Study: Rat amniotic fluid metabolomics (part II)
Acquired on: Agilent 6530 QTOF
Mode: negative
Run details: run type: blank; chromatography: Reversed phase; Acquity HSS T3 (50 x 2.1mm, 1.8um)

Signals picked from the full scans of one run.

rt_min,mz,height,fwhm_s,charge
17.43,265.112,2.4e3,5,1
17.43,255.822,1.8e3,103,-
17.43,361.164,1.5e3,4,-
17.44,613.358,1.7e3,5,1
17.47,465.194,5.5e3,13,1
17.48,283.263,1.5e3,10,-
17.48,515.286,3.4e3,5,1
17.48,493.242,1.6e3,5,1
17.50,455.164,1.9e3,17,1
17.51,372.901,1.4e3,115,-
17.53,351.216,2.8e3,5,1
17.53,541.336,1.6e3,6,1
17.54,201.149,5.8e3,6,1
17.55,417.213,5.9e3,6,1
17.55,329.235,3.0e3,5,-
17.55,471.241,2.0e3,21,1
17.58,467.261,2.0e3,5,1
17.58,227.129,5.2e3,5,1
17.58,265.109,2.6e3,4,-
17.60,301.106,6.6e3,5,1
17.60,363.078,1.7e3,4,-
17.62,134.865,1.5e3,10,-
17.62,441.212,1.4e3,5,-
17.63,134.883,1.5e3,6,-
17.64,456.201,4.1e3,5,1
17.64,497.273,1.4e3,5,1
17.68,243.160,2.8e3,5,1
17.68,464.972,1.4e3,6,1
17.70,265.144,5.2e3,5,1
17.71,465.247,9.7e3,5,1
17.72,329.234,3.2e3,5,-
17.73,469.227,2.6e3,18,1
17.74,255.160,4.9e3,6,1
17.76,423.186,1.9e3,17,-
17.77,497.275,2.4e3,6,1
17.77,117.929,1.5e3,121,-
17.79,516.294,5.2e3,5,1
17.79,578.264,1.8e3,5,1
17.79,134.865,1.8e3,8,-
17.79,279.866,1.5e3,44,-
17.79,265.851,1.7e3,94,-
17.80,506.265,1.7e3,5,-
17.80,257.820,1.6e3,41,-
17.82,134.892,1.7e3,8,-
17.82,233.862,1.6e3,67,-
17.83,464.302,4.2e3,5,1
17.83,207.837,2.1e3,58,-
17.85,145.929,1.6e3,88,-
17.86,606.327,2.9e3,7,1
17.87,302.660,1.6e3,6,-
17.88,495.260,1.6e3,6,1
17.89,531.309,5.2e3,5,1
17.89,253.144,4.9e3,5,1
17.94,513.272,3.1e3,5,1
17.94,371.190,7.9e3,19,-
17.95,400.225,2.5e3,15,-
17.97,313.120,6.3e3,5,1
17.97,372.193,1.9e3,19,-
17.97,446.291,1.5e3,8,-
17.98,224.563,2.1e3,30,-
17.98,213.149,1.5e3,7,-
17.99,425.182,8.2e3,7,1
17.99,243.160,4.0e3,5,1
17.99,525.343,1.7e3,5,1
17.99,225.066,2.7e3,84,-
18.00,629.353,1.4e3,5,-
18.02,399.221,9.8e3,17,-
18.02,134.865,1.8e3,19,-
18.04,205.840,2.0e3,111,-
18.05,437.144,1.7e3,4,-
18.06,329.235,1.6e3,7,-
18.07,360.086,4.6e3,5,1
18.07,422.057,2.2e3,5,-
18.07,267.849,1.5e3,83,-
18.08,455.228,5.2e3,5,1
18.10,533.238,1.9e3,5,1
18.10,190.928,1.8e3,116,-
18.10,232.918,1.4e3,4,-
18.11,431.243,1.6e3,5,-
18.11,170.870,1.4e3,31,-
18.12,385.237,5.6e3,5,1
18.14,213.149,1.0e4,5,1
18.15,255.160,8.3e3,5,1
18.15,255.228,1.7e3,8,-
18.15,281.135,1.6e3,5,-
18.16,277.143,1.5e3,4,-
18.19,354.132,3.8e3,5,1
18.20,321.149,1.6e3,55,-
18.22,166.924,1.8e3,81,-
18.23,541.338,5.5e3,4,1
18.24,531.310,2.9e3,5,1
18.24,370.894,1.5e3,17,-
18.26,561.232,3.0e3,5,1
18.27,380.069,2.4e3,5,1
18.29,412.967,3.4e3,16,1
18.29,368.896,3.1e3,28,-
18.29,583.313,2.3e3,6,1
18.29,471.242,2.2e3,19,-
18.29,366.900,2.7e3,28,-
18.29,405.262,1.4e3,5,1
18.30,224.563,2.2e3,3,-
18.32,599.251,3.0e3,4,1
18.32,265.109,2.1e3,6,-
18.34,368.972,2.5e3,17,-
18.35,493.244,1.8e3,5,-
18.35,399.205,1.5e3,7,-
18.37,213.149,4.5e3,5,1
18.38,631.241,8.2e3,5,1
18.39,104.954,1.4e3,64,-
18.40,237.148,2.0e3,6,-
18.43,301.119,3.0e3,5,1
18.44,300.200,3.5e3,4,1
18.48,567.317,2.9e3,6,1
18.48,510.253,1.8e3,7,-
18.48,405.265,1.5e3,5,1
18.49,255.822,1.5e3,30,-
18.49,415.215,1.9e3,20,-
18.51,514.285,1.0e4,11,1
18.52,215.165,3.4e3,6,1
18.53,134.864,1.9e3,10,-
18.54,375.019,2.5e3,4,1
18.54,239.165,1.6e3,4,-
18.54,385.046,8.5e3,5,1
18.54,447.015,2.3e3,5,-
18.54,447.135,1.7e3,14,-
18.54,333.206,1.6e3,17,-
18.54,453.035,1.4e3,4,-
18.55,375.016,2.9e3,5,1
18.55,225.066,2.6e3,39,-
18.55,270.207,1.8e3,4,-
18.55,453.032,1.4e3,6,-
18.57,447.130,1.9e3,10,-
18.58,265.853,1.4e3,12,-
18.59,565.302,6.8e3,5,1
18.62,541.338,4.9e3,4,1
18.62,531.309,2.5e3,5,1
18.62,248.962,1.7e3,25,-
18.64,269.176,1.7e3,6,-
18.64,205.840,2.1e3,18,-
18.64,134.891,2.0e3,17,-
18.64,232.916,1.9e3,181,-
18.66,448.306,4.7e3,5,1
18.66,279.159,1.8e3,6,-
18.68,427.216,3.0e3,17,-
18.68,265.851,1.4e3,6,-
18.69,497.276,8.8e3,5,1
18.69,629.260,1.5e3,5,-
18.69,567.314,6.9e3,5,1
18.69,581.240,6.2e3,5,1
18.69,643.276,2.3e3,5,1
18.73,325.082,7.7e3,5,1
18.73,351.076,7.4e3,5,1
18.73,557.238,6.2e3,4,1
18.73,289.107,5.3e3,5,1
18.73,357.093,4.6e3,6,1
18.73,573.203,2.7e3,4,1
18.73,160.842,2.3e3,82,-
18.73,341.048,2.0e3,6,-
18.73,347.065,1.8e3,6,1
18.73,367.049,1.8e3,5,-
18.74,223.134,4.1e3,5,-
18.74,419.063,3.3e3,6,1
18.74,579.220,2.8e3,4,-
18.74,527.191,2.0e3,6,-
18.74,595.182,1.8e3,4,-
18.74,487.051,1.6e3,6,-
18.74,597.233,1.5e3,5,1
18.75,528.256,1.5e3,3,-
18.77,249.149,2.8e3,3,-
18.77,431.229,1.4e3,7,-
18.78,291.160,1.5e3,6,-
18.79,565.302,3.7e3,6,1
18.79,368.889,1.4e3,6,-
18.81,161.023,2.2e3,3,-
18.82,253.083,6.8e3,5,1
18.83,248.962,1.9e3,21,-
18.84,329.233,4.2e3,8,1
18.85,465.250,5.3e3,5,1
18.87,351.218,2.5e3,7,1
18.87,511.265,1.4e3,12,-
18.89,509.272,4.4e3,5,-
18.89,489.271,1.9e3,6,1
18.89,511.259,1.4e3,20,-
18.90,403.070,3.2e3,6,1
18.90,341.098,2.9e3,5,1
18.90,471.057,1.6e3,4,1
18.91,161.133,6.9e3,5,1
18.91,263.083,2.6e3,4,1
18.91,301.111,1.7e3,6,-
18.91,433.239,1.5e3,5,-
18.92,335.081,7.3e3,5,1
18.92,701.464,3.7e3,4,1
18.92,305.049,2.7e3,5,-
18.92,324.023,2.6e3,5,-
18.92,325.049,1.8e3,5,-
18.93,334.051,2.5e3,5,-
18.94,627.285,4.5e3,4,1
18.94,646.319,1.4e3,6,1
18.94,624.339,9.4e3,8,1
18.94,533.303,5.6e3,6,1
